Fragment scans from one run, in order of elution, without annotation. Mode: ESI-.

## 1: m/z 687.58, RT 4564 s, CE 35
642.54/0.05, 641.47/1.00, 452.24/0.02, 281.35/0.03, 255.31/0.03, 253.29/0.09

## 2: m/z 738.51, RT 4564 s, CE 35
477.21/0.03, 476.03/0.14, 280.18/0.15, 279.15/1.00

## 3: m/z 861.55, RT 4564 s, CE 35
843.53/0.09, 842.78/0.17, 841.70/0.08, 817.90/0.09, 816.90/0.09, 816.20/0.33, 815.26/0.78, 814.35/1.00, 813.40/0.38, 793.52/0.21, 792.41/0.45, 791.48/0.50, 776.34/0.07, 772.48/0.08, 771.50/0.08, 770.61/0.12, 768.54/0.10, 725.74/0.10, 724.73/0.08, 724.10/0.08, 706.40/0.10, 683.89/0.12

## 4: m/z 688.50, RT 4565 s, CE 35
642.56/0.45, 641.53/1.00, 452.14/0.02, 281.26/0.04, 255.30/0.04, 253.20/0.13

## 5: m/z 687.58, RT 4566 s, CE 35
642.56/0.04, 641.48/1.00, 452.25/0.02, 281.24/0.03, 255.19/0.03, 253.19/0.10

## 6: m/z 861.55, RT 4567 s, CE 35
843.44/0.25, 841.11/0.10, 818.23/0.10, 817.20/0.37, 816.29/0.38, 815.23/0.97, 814.32/1.00, 813.30/0.43, 800.64/0.09, 794.40/0.10, 793.38/0.24, 792.26/0.33, 791.39/0.40, 772.30/0.13, 766.40/0.14, 725.90/0.13, 724.74/0.10, 723.92/0.17, 706.67/0.10, 704.37/0.17, 623.31/0.15, 618.68/0.10

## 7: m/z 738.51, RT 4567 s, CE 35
690.39/0.02, 668.30/0.04, 625.43/0.02, 477.23/0.03, 476.23/0.17, 280.28/0.13, 279.17/1.00

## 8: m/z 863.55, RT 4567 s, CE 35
844.70/0.35, 843.63/0.32, 830.27/0.17, 820.02/0.35, 818.93/0.59, 817.73/0.33, 817.00/0.64, 816.39/0.80, 815.33/1.00, 804.85/0.15, 796.02/0.42, 795.25/0.37, 794.32/0.64, 793.32/0.45, 779.31/0.17, 771.87/0.14, 727.41/0.13, 726.49/0.32, 725.29/0.16, 717.61/0.14, 703.52/0.15, 621.95/0.20

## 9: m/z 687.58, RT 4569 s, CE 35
642.47/0.04, 641.55/1.00, 281.34/0.04, 255.27/0.03, 253.22/0.09

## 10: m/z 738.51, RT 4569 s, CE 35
477.32/0.03, 476.30/0.12, 280.23/0.18, 279.16/1.00

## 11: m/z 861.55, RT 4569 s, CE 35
844.50/0.06, 842.48/0.17, 818.28/0.07, 817.12/0.25, 816.28/0.42, 815.36/0.64, 814.34/1.00, 813.22/0.08, 799.48/0.05, 794.64/0.07, 793.50/0.11, 792.55/0.38, 791.36/0.39, 773.24/0.06, 772.56/0.08, 771.42/0.10, 770.26/0.10, 766.40/0.13, 723.16/0.06, 685.04/0.07, 605.19/0.07, 603.33/0.08

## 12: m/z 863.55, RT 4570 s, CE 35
861.27/0.13, 845.46/0.09, 844.20/0.16, 819.26/0.23, 818.24/0.33, 817.32/1.00, 816.31/0.44, 815.42/0.78, 794.56/0.42, 793.39/0.39, 767.54/0.21, 766.47/0.09, 725.83/0.10, 708.81/0.15, 706.42/0.15, 640.68/0.14, 623.50/0.09, 606.23/0.11, 605.24/0.17, 550.94/0.15, 549.73/0.09, 505.75/0.08

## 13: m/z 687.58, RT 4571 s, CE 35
642.45/0.04, 641.51/1.00, 281.25/0.03, 255.15/0.03, 253.24/0.10

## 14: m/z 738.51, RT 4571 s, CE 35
477.24/0.04, 476.23/0.14, 280.19/0.18, 279.22/1.00

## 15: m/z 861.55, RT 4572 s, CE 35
842.27/0.07, 841.49/0.10, 817.09/0.21, 816.34/0.44, 815.40/0.73, 814.41/1.00, 812.94/0.16, 806.16/0.06, 801.17/0.09, 794.40/0.12, 793.41/0.24, 792.46/0.25, 791.31/0.53, 771.07/0.08, 767.45/0.06, 733.37/0.07, 724.68/0.11, 723.68/0.12, 706.61/0.10, 683.92/0.06, 606.04/0.09, 605.14/0.06

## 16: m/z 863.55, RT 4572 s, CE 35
846.46/0.15, 845.43/0.29, 844.43/0.18, 843.48/0.13, 818.99/0.43, 817.92/0.16, 817.13/1.00, 816.38/0.69, 815.44/0.80, 805.23/0.13, 795.45/0.21, 794.40/0.39, 793.41/0.51, 775.45/0.12, 751.95/0.14, 726.64/0.43, 725.58/0.24, 708.56/0.12, 642.70/0.15, 605.18/0.23, 596.41/0.12, 465.15/0.12

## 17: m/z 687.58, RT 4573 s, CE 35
642.61/0.09, 641.48/1.00, 452.25/0.02, 281.19/0.03, 255.27/0.03, 253.13/0.09

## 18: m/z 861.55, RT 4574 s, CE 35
843.25/0.11, 842.60/0.14, 841.42/0.12, 817.95/0.12, 817.11/0.16, 816.19/0.39, 815.01/1.00, 814.24/0.78, 813.20/0.21, 793.92/0.12, 792.49/0.39, 791.47/0.29, 790.74/0.18, 772.30/0.08, 770.95/0.22, 751.97/0.08, 741.12/0.07, 725.26/0.10, 719.74/0.08, 706.43/0.11, 605.16/0.14, 548.78/0.09

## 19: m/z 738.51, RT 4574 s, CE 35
477.26/0.04, 476.19/0.14, 280.24/0.14, 279.16/1.00

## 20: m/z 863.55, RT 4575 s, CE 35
845.38/0.21, 844.00/0.25, 842.82/0.16, 819.50/0.20, 818.29/0.65, 817.29/0.93, 816.52/1.00, 815.36/0.57, 796.76/0.12, 795.99/0.35, 795.12/0.22, 794.32/0.41, 793.47/0.27, 792.81/0.12, 771.24/0.12, 752.34/0.11, 727.27/0.38, 725.62/0.29, 706.31/0.14, 686.53/0.13, 623.83/0.15, 463.83/0.10

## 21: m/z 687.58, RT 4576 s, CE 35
642.58/0.05, 641.51/1.00, 281.35/0.03, 255.21/0.03, 253.14/0.10

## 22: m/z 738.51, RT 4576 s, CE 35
692.47/0.02, 477.24/0.04, 476.14/0.17, 280.26/0.15, 279.20/1.00

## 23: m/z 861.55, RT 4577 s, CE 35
859.55/0.06, 845.32/0.09, 842.65/0.10, 841.43/0.10, 832.49/0.07, 817.17/0.36, 816.31/0.30, 815.28/0.91, 814.38/1.00, 813.13/0.28, 793.45/0.18, 792.40/0.43, 791.32/0.27, 773.25/0.12, 771.27/0.06, 765.70/0.06, 706.65/0.06, 704.35/0.07, 623.13/0.14, 607.93/0.06, 549.45/0.06, 504.83/0.07

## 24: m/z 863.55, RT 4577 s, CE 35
845.43/0.18, 844.72/0.19, 843.12/0.14, 819.36/0.23, 818.42/0.46, 817.40/1.00, 816.43/0.59, 815.45/0.87, 814.73/0.28, 796.22/0.35, 795.45/0.21, 794.44/0.48, 793.46/0.45, 726.29/0.38, 725.26/0.13, 708.40/0.22, 703.46/0.16, 624.71/0.14, 623.33/0.15, 621.71/0.13, 554.10/0.14, 505.04/0.20

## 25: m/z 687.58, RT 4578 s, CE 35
642.55/0.04, 641.51/1.00, 452.27/0.02, 281.35/0.03, 255.31/0.03, 253.20/0.09

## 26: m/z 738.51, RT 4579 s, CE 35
669.15/0.02, 625.46/0.02, 477.22/0.04, 476.11/0.15, 280.13/0.14, 279.13/1.00

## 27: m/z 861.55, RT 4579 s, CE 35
843.11/0.12, 841.22/0.20, 817.99/0.13, 817.20/0.15, 816.38/0.48, 815.27/0.90, 814.29/1.00, 813.30/0.20, 801.17/0.10, 799.41/0.08, 794.60/0.12, 793.72/0.14, 792.42/0.32, 791.47/0.34, 771.32/0.15, 766.43/0.07, 732.28/0.07, 724.85/0.12, 708.55/0.07, 706.75/0.11, 683.76/0.08, 639.58/0.10

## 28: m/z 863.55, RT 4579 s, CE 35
846.11/0.31, 843.65/0.26, 842.54/0.16, 825.30/0.13, 819.20/0.31, 818.08/0.42, 817.18/0.94, 816.32/0.94, 815.22/1.00, 795.56/0.32, 794.51/0.40, 793.29/0.32, 774.06/0.18, 767.33/0.15, 766.24/0.21, 752.12/0.14, 726.68/0.21, 725.69/0.38, 706.81/0.11, 686.32/0.11, 537.83/0.10, 460.70/0.13

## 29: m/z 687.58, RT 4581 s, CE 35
642.54/0.03, 641.52/1.00, 281.16/0.04, 255.14/0.04, 253.16/0.11

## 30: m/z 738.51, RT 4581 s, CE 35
669.62/0.02, 668.81/0.03, 477.22/0.03, 476.20/0.17, 280.22/0.14, 279.16/1.00

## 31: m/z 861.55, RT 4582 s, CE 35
845.00/0.05, 843.36/0.08, 842.24/0.07, 817.16/0.11, 816.23/0.29, 815.23/0.47, 814.36/1.00, 813.35/0.32, 800.48/0.11, 794.92/0.05, 793.62/0.09, 792.50/0.40, 791.46/0.39, 769.87/0.05, 749.46/0.05, 724.79/0.08, 723.79/0.16, 706.57/0.12, 683.57/0.06, 641.53/0.05, 640.11/0.06, 550.75/0.06

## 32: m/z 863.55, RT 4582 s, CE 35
861.42/0.11, 844.23/0.18, 819.01/0.25, 818.25/0.42, 817.19/0.52, 816.42/1.00, 815.33/0.55, 812.96/0.12, 796.53/0.23, 795.72/0.36, 794.33/0.57, 793.46/0.35, 780.91/0.12, 774.02/0.13, 727.42/0.13, 726.64/0.24, 725.82/0.19, 710.68/0.13, 703.58/0.18, 685.39/0.15, 639.29/0.11, 623.11/0.12

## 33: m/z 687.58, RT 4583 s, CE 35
643.22/0.07, 642.33/0.39, 641.35/1.00, 640.68/0.07, 255.21/0.02, 253.29/0.05

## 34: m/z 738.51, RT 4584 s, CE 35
720.61/0.04, 719.62/0.04, 718.63/0.07, 716.14/0.02, 715.10/0.04, 714.31/0.03, 713.32/0.03, 695.58/0.08, 694.71/0.08, 693.61/0.06, 692.81/0.15, 691.78/0.08, 690.61/0.06, 648.55/0.02, 592.11/0.03, 591.08/0.09, 544.70/0.02, 518.79/0.02, 477.06/0.04, 476.13/0.21, 280.25/0.18, 279.15/1.00

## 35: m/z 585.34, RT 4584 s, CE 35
562.04/0.02, 560.37/0.02, 557.59/0.02, 542.31/0.07, 540.91/0.14, 539.88/0.11, 538.95/0.13, 512.16/0.03, 421.05/0.04, 410.23/0.04, 409.18/0.18, 368.11/0.16, 367.13/1.00, 349.22/0.05, 235.15/0.08, 217.02/0.02, 215.24/0.02

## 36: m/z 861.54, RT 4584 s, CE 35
845.25/0.49, 843.76/0.29, 842.62/0.42, 840.53/0.31, 838.00/0.58, 836.79/0.52, 835.92/0.30, 819.08/0.30, 818.33/0.50, 816.96/0.45, 816.10/0.72, 815.25/0.89, 814.37/0.72, 813.42/0.94, 802.18/0.44, 801.19/0.46, 769.30/0.93, 768.27/1.00, 767.27/0.67, 649.15/0.28, 552.20/0.93, 551.11/0.30

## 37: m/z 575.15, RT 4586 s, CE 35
531.94/0.36, 530.94/1.00, 530.05/0.10, 528.98/0.15, 519.00/0.05, 502.08/0.03, 501.09/0.09

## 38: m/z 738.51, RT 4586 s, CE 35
695.42/0.12, 694.33/0.07, 693.61/0.11, 692.61/0.22, 691.59/0.11, 690.41/0.06, 683.29/0.04, 681.31/0.04, 665.43/0.28, 664.49/0.13, 663.52/0.16, 662.42/0.13, 650.71/0.06, 649.48/0.03, 648.69/0.10, 647.80/0.08, 646.75/0.17, 592.88/0.20, 591.94/0.34, 590.90/1.00, 476.30/0.05, 279.17/0.30

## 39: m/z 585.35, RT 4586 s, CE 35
565.45/0.05, 553.39/0.05, 542.55/0.12, 541.77/0.25, 540.65/1.00, 539.72/0.51, 538.76/0.41, 537.76/0.14, 527.89/0.07, 526.65/0.06, 512.67/0.31, 511.71/0.16, 510.62/0.40, 509.69/0.20, 508.97/0.06, 496.78/0.19, 495.83/0.07, 494.57/0.12, 482.66/0.10, 438.66/0.09, 437.72/0.07, 367.26/0.22

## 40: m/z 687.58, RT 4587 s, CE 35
668.57/0.09, 667.66/0.07, 644.97/0.09, 644.18/0.07, 643.27/0.32, 642.27/0.97, 641.39/1.00, 640.79/0.31, 639.56/0.06, 630.28/0.11, 614.55/0.07, 613.70/0.08, 612.53/0.28, 611.55/0.07, 598.54/0.20, 597.63/0.08, 542.88/0.12, 541.79/0.15, 540.72/0.54, 539.71/0.24, 538.75/0.11, 253.26/0.06

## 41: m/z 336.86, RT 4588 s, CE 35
293.80/0.06, 292.75/0.58, 291.90/0.11, 262.81/0.06, 191.91/0.06, 190.89/1.00, 190.06/0.04, 146.87/0.12

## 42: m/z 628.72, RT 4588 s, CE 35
582.71/0.05, 552.53/0.03, 483.50/0.15, 482.50/1.00, 481.70/0.31, 480.48/0.21, 336.62/0.15

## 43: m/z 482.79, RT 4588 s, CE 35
438.64/0.04, 437.59/0.02, 436.63/0.03, 337.79/0.11, 336.73/1.00, 335.98/0.22, 334.79/0.08

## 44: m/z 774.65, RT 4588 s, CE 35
730.42/0.02, 729.38/0.04, 728.42/0.05, 727.52/0.03, 726.44/0.03, 700.41/0.02, 699.44/0.02, 698.38/0.06, 684.13/0.02, 630.38/0.03, 629.32/0.21, 628.38/1.00, 627.52/0.46, 626.40/0.52, 619.91/0.02, 483.63/0.03, 482.51/0.17, 481.66/0.06, 480.45/0.03, 336.75/0.03

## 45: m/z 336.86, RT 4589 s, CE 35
293.86/0.06, 292.73/0.64, 291.94/0.15, 262.83/0.04, 191.88/0.04, 190.81/1.00, 190.08/0.08, 146.88/0.14

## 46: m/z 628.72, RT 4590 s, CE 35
610.58/0.02, 585.18/0.02, 584.40/0.03, 583.51/0.03, 582.67/0.07, 570.30/0.03, 552.52/0.05, 484.56/0.02, 483.48/0.17, 482.56/1.00, 481.75/0.37, 480.50/0.28, 336.83/0.13

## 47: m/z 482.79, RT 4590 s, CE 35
439.82/0.02, 438.70/0.08, 437.70/0.04, 436.72/0.04, 391.83/0.03, 337.66/0.09, 336.68/1.00, 335.85/0.17, 334.76/0.07, 223.76/0.03

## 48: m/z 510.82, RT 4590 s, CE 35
467.71/0.03, 466.69/0.09, 465.90/0.04, 464.61/0.03, 366.87/0.05, 365.79/0.15, 364.75/1.00, 364.06/0.11, 362.75/0.07, 320.87/0.03

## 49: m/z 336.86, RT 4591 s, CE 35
293.81/0.08, 292.68/0.66, 291.68/0.10, 262.78/0.05, 191.84/0.06, 190.83/1.00, 190.20/0.07, 146.89/0.12

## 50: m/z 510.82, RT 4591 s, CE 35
467.67/0.03, 466.64/0.09, 465.79/0.04, 464.65/0.03, 366.86/0.05, 365.76/0.15, 364.73/1.00, 362.77/0.06

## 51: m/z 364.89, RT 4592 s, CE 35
352.69/0.03, 334.70/0.07, 321.80/0.14, 320.79/1.00, 306.87/0.02

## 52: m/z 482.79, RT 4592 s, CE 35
464.59/0.02, 439.66/0.07, 438.72/0.15, 437.66/0.08, 436.71/0.14, 435.68/0.03, 395.70/0.05, 393.82/0.05, 392.71/0.03, 391.79/0.10, 337.82/0.07, 336.70/1.00, 335.97/0.27, 334.74/0.12, 225.80/0.03, 223.65/0.09

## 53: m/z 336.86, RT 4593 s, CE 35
293.74/0.10, 292.70/0.65, 291.78/0.12, 290.92/0.03, 262.82/0.06, 191.79/0.07, 190.84/1.00, 190.11/0.07, 146.92/0.11

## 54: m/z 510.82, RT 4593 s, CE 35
467.63/0.04, 466.60/0.11, 465.70/0.04, 464.57/0.06, 366.81/0.05, 365.83/0.15, 364.84/1.00, 364.08/0.11, 362.82/0.07, 320.84/0.02

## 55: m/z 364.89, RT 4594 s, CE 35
352.77/0.02, 334.67/0.03, 321.82/0.13, 320.69/1.00, 306.88/0.03

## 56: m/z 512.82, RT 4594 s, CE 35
494.82/0.02, 469.62/0.04, 468.64/0.09, 467.53/0.05, 466.58/0.13, 367.89/0.08, 366.78/0.65, 365.84/0.20, 364.78/1.00, 320.82/0.02

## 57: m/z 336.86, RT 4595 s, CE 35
293.79/0.09, 292.75/0.69, 291.74/0.13, 290.83/0.04, 262.87/0.08, 191.87/0.07, 190.87/1.00, 190.26/0.09, 146.82/0.13

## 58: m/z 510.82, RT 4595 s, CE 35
467.67/0.03, 466.65/0.12, 465.82/0.04, 464.70/0.04, 366.74/0.05, 365.70/0.14, 364.73/1.00, 362.77/0.06, 320.91/0.02

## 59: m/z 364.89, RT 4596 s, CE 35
334.73/0.04, 321.78/0.15, 320.73/1.00, 306.90/0.02

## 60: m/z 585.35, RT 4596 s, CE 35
566.59/0.04, 542.68/0.07, 541.73/0.12, 540.62/0.37, 539.53/0.15, 538.70/0.06, 537.67/0.03, 526.70/0.03, 520.92/0.02, 496.65/0.03, 495.76/0.04, 422.33/0.02, 421.14/0.04, 410.19/0.05, 409.10/0.27, 368.22/0.18, 367.14/1.00, 349.20/0.05, 235.12/0.09, 215.15/0.03

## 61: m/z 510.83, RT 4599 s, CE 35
492.61/0.05, 467.74/0.07, 466.64/0.15, 465.61/0.07, 464.77/0.06, 464.16/0.04, 450.74/0.05, 366.80/0.06, 365.73/0.19, 364.70/1.00, 362.98/0.07, 320.91/0.02

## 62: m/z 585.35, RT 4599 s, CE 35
567.85/0.04, 566.67/0.04, 542.41/0.11, 541.52/0.09, 540.54/0.27, 539.42/0.10, 538.70/0.03, 520.80/0.03, 495.87/0.03, 421.10/0.05, 410.25/0.06, 409.15/0.22, 368.28/0.21, 367.25/1.00, 364.88/0.03, 349.08/0.05, 334.92/0.02, 235.07/0.08, 217.13/0.02, 215.17/0.02

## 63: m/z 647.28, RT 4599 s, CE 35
602.74/0.04, 601.68/0.03, 431.04/0.05, 430.02/0.19, 429.03/1.00, 427.01/0.06, 340.92/0.07, 297.06/0.06

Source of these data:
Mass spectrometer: Thermo Scientific LTQ FT
Accession: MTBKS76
